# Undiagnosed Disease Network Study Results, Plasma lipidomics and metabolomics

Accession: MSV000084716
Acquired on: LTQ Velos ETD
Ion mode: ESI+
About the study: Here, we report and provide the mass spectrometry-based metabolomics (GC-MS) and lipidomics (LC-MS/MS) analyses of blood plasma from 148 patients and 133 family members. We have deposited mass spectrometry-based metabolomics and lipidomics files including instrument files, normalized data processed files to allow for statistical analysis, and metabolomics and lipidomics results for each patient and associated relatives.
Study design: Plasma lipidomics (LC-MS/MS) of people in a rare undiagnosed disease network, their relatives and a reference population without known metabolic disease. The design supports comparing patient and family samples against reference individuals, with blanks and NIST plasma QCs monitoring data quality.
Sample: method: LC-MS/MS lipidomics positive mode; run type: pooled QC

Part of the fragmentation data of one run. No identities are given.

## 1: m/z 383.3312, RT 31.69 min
123.159 63
135.098 53
137.139 67
149.157 51
157.110 108
163.160 116
211.104 54
225.081 55
251.213 65
253.184 187
269.156 59
271.077 54
281.208 49
283.190 64
295.191 158
301.317 87
309.177 91
323.195 208
324.316 46
325.179 100
327.198 205
337.319 73
339.065 46
341.219 48
347.167 62
355.390 58
365.266 999
366.284 77

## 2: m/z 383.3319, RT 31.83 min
123.076 74
137.129 64
157.080 115
163.189 78
175.141 58
197.136 53
209.219 51
239.254 57
247.263 114
251.119 49
253.070 176
267.142 61
271.184 60
281.181 60
295.150 150
301.251 71
303.229 52
309.156 67
311.322 54
323.164 218
325.129 124
327.077 268
337.241 70
339.269 56
347.121 81
355.353 56
365.283 999
366.253 96

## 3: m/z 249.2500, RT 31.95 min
118.098 271
132.117 999
191.138 21
231.127 104

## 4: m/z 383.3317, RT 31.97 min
123.077 62
157.085 123
163.114 89
175.159 43
177.058 48
183.181 45
211.057 61
237.073 49
239.084 68
247.183 111
253.111 165
257.269 61
271.232 73
281.168 44
283.227 48
285.277 64
295.119 139
301.169 66
309.151 59
323.161 218
325.169 93
327.087 190
337.264 62
339.207 68
347.209 70
355.150 47
365.263 999
366.265 58

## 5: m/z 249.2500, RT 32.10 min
118.147 264
132.098 999
189.153 28
207.114 21
231.129 110

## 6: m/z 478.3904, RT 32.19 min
337.396 61
347.108 50
361.186 61
365.141 72
377.137 60
379.246 51
391.261 79
393.157 99
394.048 89
403.271 45
415.313 50
417.160 60
418.178 247
419.133 209
420.341 90
421.178 196
433.330 52
434.161 56
435.214 99
436.130 49
437.129 46
442.358 72
443.269 168
459.503 172
460.349 509
461.259 534
469.466 61
478.395 999

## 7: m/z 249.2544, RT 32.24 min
118.134 286
132.143 999
189.038 28
203.128 21
231.124 102

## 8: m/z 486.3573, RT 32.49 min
93.916 539
105.930 699
134.016 564
151.050 551
164.132 561
237.105 637
283.265 999
296.756 620
434.235 673
453.681 606

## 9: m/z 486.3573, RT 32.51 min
301.197 35
311.319 36
339.283 34
354.316 53
355.346 36
356.275 43
368.319 50
382.139 43
397.206 39
398.377 77
399.245 999
401.158 159
423.246 37
426.060 194
427.205 59
428.267 175
440.286 68
441.318 52
442.397 46
444.163 42
447.998 39
450.344 52
451.377 98
459.352 33
467.736 160
468.360 376
469.336 541
477.569 47

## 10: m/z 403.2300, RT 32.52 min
283.264 999
284.268 217
384.229 55

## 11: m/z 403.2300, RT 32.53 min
283.287 999
284.281 273
329.186 244
343.188 41
345.090 21
359.240 21
361.228 31
367.209 21
384.351 47
385.274 142
386.206 34

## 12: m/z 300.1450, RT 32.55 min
99.092 47
111.125 44
113.113 45
137.156 63
168.168 37
199.101 477
200.120 423
212.187 88
213.135 38
215.205 38
224.161 44
226.220 82
228.020 35
238.050 37
239.242 92
240.166 470
241.227 221
242.062 92
243.218 50
244.082 37
255.255 75
258.193 127
259.044 133
264.217 103
265.168 97
276.979 36
282.109 950
283.190 999

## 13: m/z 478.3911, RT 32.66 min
277.229 57
335.087 54
337.311 55
341.094 56
347.247 55
348.238 71
349.192 84
377.317 52
391.356 87
393.282 151
394.170 75
397.139 66
415.205 94
416.337 57
417.357 107
418.250 320
419.230 270
420.270 214
421.210 195
433.352 106
434.220 83
435.205 82
437.127 68
443.267 190
460.379 689
461.281 999
462.092 57
469.517 158

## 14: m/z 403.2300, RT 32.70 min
283.264 999
284.268 243
384.229 67
385.233 27

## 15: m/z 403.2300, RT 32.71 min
283.270 999
284.259 298
329.076 321
343.147 42
345.127 29
359.142 21
361.222 36
367.350 28
384.258 55
385.258 135
386.171 35

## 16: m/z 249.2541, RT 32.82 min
118.081 284
132.096 999
189.021 26
207.052 26
231.153 107

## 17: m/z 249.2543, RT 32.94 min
118.131 269
132.144 999
189.057 21
231.148 101

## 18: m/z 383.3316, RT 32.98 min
123.078 13
137.074 11
157.121 12
163.145 16
175.135 10
209.117 7
225.232 9
237.257 7
239.258 12
247.278 22
251.189 8
253.190 21
267.162 7
269.172 9
281.246 12
283.295 8
295.219 25
301.195 12
309.304 8
323.202 35
325.248 11
327.150 32
337.203 8
347.340 9
355.394 8
365.282 166
366.278 11
383.336 999

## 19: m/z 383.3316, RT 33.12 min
137.102 57
149.193 42
157.173 119
175.168 47
177.205 46
183.181 58
211.127 69
213.186 70
225.054 58
239.290 103
247.288 115
253.166 148
257.159 53
267.247 65
269.282 50
271.216 50
295.112 123
301.225 94
309.184 80
323.235 272
325.267 111
327.055 203
337.296 70
339.247 46
347.238 69
355.383 57
365.283 999
366.323 52

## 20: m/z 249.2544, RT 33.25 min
118.130 256
132.132 999
231.168 107

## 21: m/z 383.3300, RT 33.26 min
95.068 9
123.026 15
137.166 14
157.058 23
163.124 16
193.137 9
211.110 8
225.109 8
239.129 15
247.230 21
251.145 11
253.062 26
267.160 8
269.178 9
271.213 12
295.174 14
301.279 12
309.100 12
323.176 39
325.142 14
327.083 33
337.299 10
341.279 8
347.155 12
364.421 8
365.286 167
366.221 10
383.324 999

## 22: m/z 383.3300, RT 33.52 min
123.044 14
137.121 14
157.055 17
163.123 14
181.089 8
193.191 7
197.122 8
211.210 8
213.198 8
239.111 8
247.198 18
251.112 12
253.176 31
267.187 7
269.256 12
271.201 9
295.226 24
301.289 10
309.139 9
323.165 47
325.139 17
327.086 35
337.304 11
347.344 9
355.213 8
365.278 171
366.292 13
383.335 999

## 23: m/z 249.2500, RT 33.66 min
118.133 280
132.140 999
231.169 100

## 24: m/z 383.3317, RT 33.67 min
107.036 8
109.146 7
123.102 13
137.099 10
145.102 7
157.144 15
163.188 13
225.166 8
229.219 7
237.163 7
239.118 13
247.301 17
251.148 7
253.162 19
267.294 8
271.153 11
295.189 20
301.196 9
309.180 11
323.136 34
325.170 12
327.070 32
337.155 9
347.302 9
355.345 9
365.306 137
366.265 9
383.332 999

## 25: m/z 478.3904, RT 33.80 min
123.087 57
348.204 68
361.040 69
363.273 52
365.214 56
379.299 55
391.184 94
393.163 132
394.095 57
397.136 64
405.187 52
415.189 56
417.263 57
418.201 271
419.213 239
420.144 173
421.193 131
433.356 83
434.144 58
435.163 53
437.211 55
442.332 92
443.232 181
459.396 120
460.360 567
461.247 757
469.507 120
478.387 999

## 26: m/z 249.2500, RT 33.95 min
118.094 262
132.107 999
231.131 115
